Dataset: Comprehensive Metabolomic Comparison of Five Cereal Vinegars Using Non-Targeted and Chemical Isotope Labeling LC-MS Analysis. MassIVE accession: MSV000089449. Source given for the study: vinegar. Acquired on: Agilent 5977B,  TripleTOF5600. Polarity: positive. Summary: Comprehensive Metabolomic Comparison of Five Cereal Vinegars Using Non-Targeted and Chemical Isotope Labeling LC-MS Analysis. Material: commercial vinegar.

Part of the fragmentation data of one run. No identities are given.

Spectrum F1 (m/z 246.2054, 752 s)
mz_array: [56.9641, 72.0841, 77.0424, 86.0938, 154.0657, 201.0508]
intensity_array: [19, 100, 49, 12, 62, 18]

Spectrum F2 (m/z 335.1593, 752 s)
mz_array: [84.9583, 149.0165, 201.0628, 206.0896, 222.0729, 261.1638, 277.0600]
intensity_array: [15, 43, 23, 31, 94, 26, 100]

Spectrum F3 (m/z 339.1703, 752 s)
mz_array: [165.0142, 222.1232, 235.1238, 236.1308, 237.1000, 237.1102, 238.1058, 253.1320, 253.1488, 293.1693]
intensity_array: [22, 78, 100, 53, 33, 27, 87, 93, 21, 97]

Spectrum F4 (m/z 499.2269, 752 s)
mz_array: [116.0646, 170.0887, 201.0568, 243.0792, 271.0725, 378.1870, 384.1610, 463.2727, 499.2306]
intensity_array: [2, 3, 6, 11, 4, 4, 5, 11, 100]

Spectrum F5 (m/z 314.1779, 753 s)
mz_array: [84.0464, 126.1005, 127.0940, 150.0356, 154.0885, 155.0906, 156.0788, 176.9829, 208.1186, 268.1709]
intensity_array: [6, 7, 42, 30, 92, 100, 8, 25, 18, 30]

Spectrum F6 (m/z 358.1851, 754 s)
mz_array: [86.0961, 91.0528, 149.0200, 182.0750, 199.1913, 215.0238, 313.1898, 341.0952, 358.1800]
intensity_array: [41, 3, 12, 4, 9, 10, 23, 100, 6]

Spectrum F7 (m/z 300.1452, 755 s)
mz_array: [84.0509, 101.0592, 133.0738, 149.0992, 150.1073, 154.0861, 184.8630]
intensity_array: [100, 47, 54, 19, 19, 87, 42]

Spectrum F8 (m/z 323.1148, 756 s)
mz_array: [130.0648, 154.0658, 181.0763, 195.0857, 209.0648, 221.1101, 230.1228, 235.1326, 279.1369, 279.1534]
intensity_array: [23, 36, 100, 25, 19, 100, 20, 14, 30, 15]

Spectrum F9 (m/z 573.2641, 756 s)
mz_array: [158.0952, 168.0794, 185.1039, 238.1212, 537.2822]
intensity_array: [61, 42, 22, 100, 38]

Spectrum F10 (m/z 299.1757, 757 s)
mz_array: [149.1054, 151.1213, 153.0339, 163.1239, 193.0021, 207.0134, 207.1067, 267.0271, 283.0432, 299.1731]
intensity_array: [10, 32, 7, 9, 8, 7, 8, 15, 12, 100]

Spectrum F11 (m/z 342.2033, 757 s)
mz_array: [86.0975, 133.0900, 152.0605, 170.0915, 174.0978, 183.1123, 223.1069, 229.0910, 246.0893, 296.2014]
intensity_array: [100, 18, 57, 20, 20, 21, 92, 47, 72, 53]

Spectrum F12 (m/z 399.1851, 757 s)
mz_array: [143.1145, 144.0717, 144.0823, 170.0950, 182.0978, 199.1182, 204.0828, 245.1194, 382.1578, 382.1846]
intensity_array: [13, 16, 29, 100, 25, 39, 13, 14, 13, 13]
